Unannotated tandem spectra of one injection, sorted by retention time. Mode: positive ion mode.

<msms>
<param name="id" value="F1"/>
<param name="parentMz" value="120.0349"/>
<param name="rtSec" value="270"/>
<msms>
  <peak mz="120.0342" rel_int="100.00"/>
  <peak mz="103.0158" rel_int="29.25"/>
  <peak mz="105.0272" rel_int="13.28"/>
  <peak mz="93.0297" rel_int="9.75"/>
  <peak mz="96.9571" rel_int="5.19"/>
  <peak mz="118.0198" rel_int="4.36"/>
</msms>
</msms>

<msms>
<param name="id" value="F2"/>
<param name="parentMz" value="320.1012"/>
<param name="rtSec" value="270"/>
<msms>
  <peak mz="166.0235" rel_int="100.00"/>
  <peak mz="120.0347" rel_int="91.65"/>
  <peak mz="167.0247" rel_int="11.43"/>
  <peak mz="155.0851" rel_int="7.63"/>
  <peak mz="121.0366" rel_int="4.36"/>
  <peak mz="95.0492" rel_int="3.39"/>
  <peak mz="103.0152" rel_int="2.81"/>
  <peak mz="130.9984" rel_int="2.50"/>
  <peak mz="85.0684" rel_int="2.08"/>
</msms>
</msms>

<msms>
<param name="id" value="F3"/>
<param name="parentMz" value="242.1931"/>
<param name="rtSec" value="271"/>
<msms>
  <peak mz="242.1922" rel_int="100.00"/>
  <peak mz="85.0706" rel_int="17.60"/>
  <peak mz="225.0358" rel_int="12.36"/>
  <peak mz="102.9864" rel_int="10.30"/>
  <peak mz="120.0337" rel_int="7.49"/>
  <peak mz="152.0857" rel_int="7.31"/>
  <peak mz="197.0916" rel_int="6.37"/>
  <peak mz="169.0393" rel_int="5.24"/>
  <peak mz="114.0494" rel_int="4.87"/>
  <peak mz="142.0634" rel_int="4.68"/>
  <peak mz="109.0567" rel_int="4.50"/>
  <peak mz="97.0656" rel_int="4.31"/>
  <peak mz="197.0481" rel_int="4.31"/>
  <peak mz="143.0293" rel_int="3.93"/>
  <peak mz="157.9146" rel_int="3.56"/>
  <peak mz="174.0034" rel_int="3.56"/>
  <peak mz="110.9469" rel_int="3.37"/>
  <peak mz="98.0216" rel_int="3.18"/>
  <peak mz="192.8366" rel_int="2.62"/>
</msms>
</msms>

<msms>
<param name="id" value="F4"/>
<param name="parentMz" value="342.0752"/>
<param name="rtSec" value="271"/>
<msms>
  <peak mz="342.0783" rel_int="100.00"/>
  <peak mz="258.0497" rel_int="13.61"/>
  <peak mz="156.0251" rel_int="13.01"/>
  <peak mz="318.9998" rel_int="12.72"/>
  <peak mz="249.0173" rel_int="12.13"/>
  <peak mz="107.0473" rel_int="11.54"/>
  <peak mz="153.0831" rel_int="11.24"/>
  <peak mz="264.0558" rel_int="10.65"/>
  <peak mz="275.9739" rel_int="10.06"/>
  <peak mz="263.0415" rel_int="9.77"/>
  <peak mz="86.0657" rel_int="9.47"/>
  <peak mz="230.0304" rel_int="9.17"/>
  <peak mz="155.0033" rel_int="8.87"/>
  <peak mz="212.0568" rel_int="8.58"/>
  <peak mz="215.0828" rel_int="8.58"/>
  <peak mz="309.0872" rel_int="8.58"/>
  <peak mz="276.9561" rel_int="8.28"/>
  <peak mz="259.0542" rel_int="7.99"/>
  <peak mz="183.0789" rel_int="7.69"/>
  <peak mz="340.0808" rel_int="7.69"/>
  <peak mz="188.0025" rel_int="7.10"/>
  <peak mz="216.9623" rel_int="7.10"/>
  <peak mz="268.9419" rel_int="7.10"/>
  <peak mz="312.0172" rel_int="7.10"/>
  <peak mz="206.0513" rel_int="6.81"/>
  <peak mz="213.0142" rel_int="6.81"/>
  <peak mz="270.9503" rel_int="6.81"/>
  <peak mz="320.9549" rel_int="6.81"/>
  <peak mz="98.0222" rel_int="6.51"/>
  <peak mz="117.0233" rel_int="6.51"/>
  <peak mz="155.1041" rel_int="6.51"/>
  <peak mz="305.0128" rel_int="6.51"/>
  <peak mz="114.0096" rel_int="6.21"/>
  <peak mz="172.9434" rel_int="6.21"/>
  <peak mz="196.9955" rel_int="6.21"/>
  <peak mz="223.0693" rel_int="6.21"/>
</msms>
</msms>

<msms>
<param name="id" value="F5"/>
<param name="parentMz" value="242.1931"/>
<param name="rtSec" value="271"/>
<msms>
  <peak mz="242.1932" rel_int="100.00"/>
  <peak mz="225.0389" rel_int="10.79"/>
  <peak mz="85.0681" rel_int="9.82"/>
  <peak mz="120.0328" rel_int="8.22"/>
  <peak mz="164.9673" rel_int="5.31"/>
  <peak mz="98.0216" rel_int="5.15"/>
  <peak mz="157.9815" rel_int="4.99"/>
  <peak mz="129.0193" rel_int="4.83"/>
  <peak mz="185.0290" rel_int="4.51"/>
  <peak mz="127.0070" rel_int="4.35"/>
  <peak mz="130.9978" rel_int="4.35"/>
  <peak mz="139.0239" rel_int="4.35"/>
  <peak mz="162.0529" rel_int="4.35"/>
  <peak mz="161.9475" rel_int="3.70"/>
  <peak mz="214.9339" rel_int="3.54"/>
  <peak mz="107.0336" rel_int="3.38"/>
  <peak mz="140.0900" rel_int="3.38"/>
  <peak mz="86.0639" rel_int="3.06"/>
</msms>
</msms>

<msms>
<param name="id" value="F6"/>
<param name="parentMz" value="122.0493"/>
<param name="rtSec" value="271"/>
<msms>
  <peak mz="105.0281" rel_int="100.00"/>
  <peak mz="122.0520" rel_int="24.68"/>
  <peak mz="105.1023" rel_int="4.06"/>
</msms>
</msms>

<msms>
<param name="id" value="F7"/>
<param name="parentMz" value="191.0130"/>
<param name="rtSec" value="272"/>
<msms>
  <peak mz="191.0131" rel_int="100.00"/>
  <peak mz="188.9978" rel_int="30.59"/>
  <peak mz="189.0243" rel_int="4.59"/>
  <peak mz="122.0384" rel_int="3.65"/>
  <peak mz="84.9258" rel_int="3.23"/>
  <peak mz="165.0067" rel_int="2.92"/>
  <peak mz="121.9219" rel_int="2.82"/>
  <peak mz="173.9755" rel_int="2.82"/>
  <peak mz="135.0492" rel_int="2.71"/>
  <peak mz="149.9839" rel_int="2.71"/>
  <peak mz="167.8786" rel_int="2.40"/>
  <peak mz="174.9302" rel_int="2.19"/>
  <peak mz="166.0209" rel_int="2.09"/>
  <peak mz="117.0428" rel_int="1.98"/>
  <peak mz="175.9947" rel_int="1.98"/>
  <peak mz="133.0527" rel_int="1.88"/>
  <peak mz="162.9894" rel_int="1.57"/>
  <peak mz="149.8847" rel_int="1.46"/>
</msms>
</msms>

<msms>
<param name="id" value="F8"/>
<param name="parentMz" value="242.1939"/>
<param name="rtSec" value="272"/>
<msms>
  <peak mz="242.1929" rel_int="100.00"/>
  <peak mz="137.0148" rel_int="14.06"/>
  <peak mz="197.0954" rel_int="13.67"/>
  <peak mz="173.0059" rel_int="10.55"/>
  <peak mz="86.0616" rel_int="9.38"/>
  <peak mz="130.9618" rel_int="9.38"/>
  <peak mz="141.0135" rel_int="9.38"/>
  <peak mz="154.0141" rel_int="8.98"/>
  <peak mz="191.0184" rel_int="8.98"/>
  <peak mz="196.9391" rel_int="8.98"/>
  <peak mz="156.0133" rel_int="8.59"/>
  <peak mz="84.0479" rel_int="7.81"/>
  <peak mz="229.0175" rel_int="7.81"/>
  <peak mz="125.0246" rel_int="7.42"/>
  <peak mz="194.9756" rel_int="7.42"/>
  <peak mz="120.0303" rel_int="6.64"/>
  <peak mz="216.0035" rel_int="5.47"/>
</msms>
</msms>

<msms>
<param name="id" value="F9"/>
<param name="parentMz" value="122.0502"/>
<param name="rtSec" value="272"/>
<msms>
  <peak mz="105.0290" rel_int="100.00"/>
  <peak mz="122.0474" rel_int="11.78"/>
  <peak mz="79.0219" rel_int="6.77"/>
  <peak mz="80.8981" rel_int="6.02"/>
  <peak mz="103.0351" rel_int="6.02"/>
  <peak mz="106.0271" rel_int="5.51"/>
  <peak mz="117.9910" rel_int="3.76"/>
</msms>
</msms>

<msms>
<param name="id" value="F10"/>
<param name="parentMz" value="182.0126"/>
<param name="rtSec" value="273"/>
<msms>
  <peak mz="182.0123" rel_int="100.00"/>
  <peak mz="155.0598" rel_int="21.25"/>
  <peak mz="164.0110" rel_int="14.50"/>
  <peak mz="156.0010" rel_int="11.00"/>
  <peak mz="148.9917" rel_int="9.50"/>
  <peak mz="127.0729" rel_int="9.25"/>
  <peak mz="165.0380" rel_int="9.25"/>
  <peak mz="153.0389" rel_int="9.00"/>
  <peak mz="110.0304" rel_int="8.75"/>
  <peak mz="129.9952" rel_int="8.75"/>
  <peak mz="153.0802" rel_int="8.25"/>
  <peak mz="177.8960" rel_int="8.00"/>
  <peak mz="150.0193" rel_int="7.50"/>
  <peak mz="154.8861" rel_int="7.25"/>
  <peak mz="152.0236" rel_int="7.00"/>
  <peak mz="156.0751" rel_int="7.00"/>
  <peak mz="155.9165" rel_int="6.50"/>
  <peak mz="109.0233" rel_int="6.25"/>
  <peak mz="97.0657" rel_int="6.00"/>
  <peak mz="155.0974" rel_int="6.00"/>
  <peak mz="141.9002" rel_int="5.75"/>
  <peak mz="90.9113" rel_int="5.50"/>
  <peak mz="86.0645" rel_int="5.25"/>
  <peak mz="99.0178" rel_int="5.25"/>
  <peak mz="135.0437" rel_int="5.25"/>
  <peak mz="138.0823" rel_int="5.25"/>
  <peak mz="103.9071" rel_int="4.75"/>
  <peak mz="159.9114" rel_int="4.50"/>
  <peak mz="163.0917" rel_int="4.50"/>
  <peak mz="163.0147" rel_int="4.25"/>
  <peak mz="87.0647" rel_int="4.00"/>
  <peak mz="130.9688" rel_int="4.00"/>
  <peak mz="117.0260" rel_int="2.75"/>
</msms>
</msms>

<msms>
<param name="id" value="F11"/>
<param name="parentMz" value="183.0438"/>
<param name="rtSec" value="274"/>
<msms>
  <peak mz="183.0444" rel_int="100.00"/>
  <peak mz="155.0581" rel_int="37.42"/>
  <peak mz="86.0631" rel_int="29.27"/>
  <peak mz="164.0143" rel_int="24.45"/>
  <peak mz="140.0159" rel_int="17.41"/>
  <peak mz="154.0835" rel_int="13.34"/>
  <peak mz="166.0327" rel_int="12.59"/>
  <peak mz="127.0766" rel_int="12.22"/>
  <peak mz="94.0331" rel_int="11.85"/>
  <peak mz="93.0276" rel_int="10.75"/>
  <peak mz="155.9292" rel_int="10.75"/>
  <peak mz="156.0082" rel_int="10.37"/>
  <peak mz="165.0405" rel_int="10.37"/>
  <peak mz="136.0467" rel_int="10.00"/>
  <peak mz="155.0251" rel_int="9.63"/>
  <peak mz="168.9963" rel_int="9.63"/>
  <peak mz="84.9303" rel_int="9.26"/>
  <peak mz="106.0262" rel_int="8.89"/>
  <peak mz="148.9188" rel_int="8.89"/>
  <peak mz="150.9760" rel_int="8.89"/>
  <peak mz="79.0274" rel_int="8.52"/>
  <peak mz="112.0637" rel_int="8.52"/>
  <peak mz="114.0482" rel_int="8.52"/>
  <peak mz="123.0694" rel_int="8.52"/>
  <peak mz="148.9556" rel_int="8.15"/>
  <peak mz="110.0294" rel_int="7.78"/>
  <peak mz="123.0420" rel_int="7.78"/>
  <peak mz="89.9064" rel_int="7.04"/>
  <peak mz="165.9865" rel_int="5.93"/>
</msms>
</msms>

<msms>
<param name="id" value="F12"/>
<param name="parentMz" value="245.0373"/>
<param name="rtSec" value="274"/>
<msms>
  <peak mz="245.0345" rel_int="100.00"/>
  <peak mz="120.0341" rel_int="43.41"/>
  <peak mz="154.0154" rel_int="12.40"/>
  <peak mz="235.0326" rel_int="12.40"/>
  <peak mz="126.0300" rel_int="10.85"/>
  <peak mz="91.0154" rel_int="10.08"/>
  <peak mz="121.0337" rel_int="10.08"/>
  <peak mz="181.0311" rel_int="10.08"/>
  <peak mz="138.0046" rel_int="9.30"/>
  <peak mz="172.0475" rel_int="9.30"/>
  <peak mz="109.0386" rel_int="8.92"/>
  <peak mz="189.9655" rel_int="8.53"/>
  <peak mz="224.7745" rel_int="8.53"/>
  <peak mz="195.0139" rel_int="8.14"/>
  <peak mz="217.0554" rel_int="8.14"/>
  <peak mz="86.0633" rel_int="7.75"/>
  <peak mz="243.1998" rel_int="7.75"/>
  <peak mz="153.0074" rel_int="7.37"/>
  <peak mz="233.0148" rel_int="7.37"/>
  <peak mz="215.9398" rel_int="6.20"/>
  <peak mz="221.0648" rel_int="4.65"/>
</msms>
</msms>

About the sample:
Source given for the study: Escherichia coli
MS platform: maXis 4G
Extract: solid-phase extraction, methanol eluate
Medium: tryptic soy broth
Material: culture supernatant
Data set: AMG Bloom Attack
Keywords: bacteria, cultures, bloom
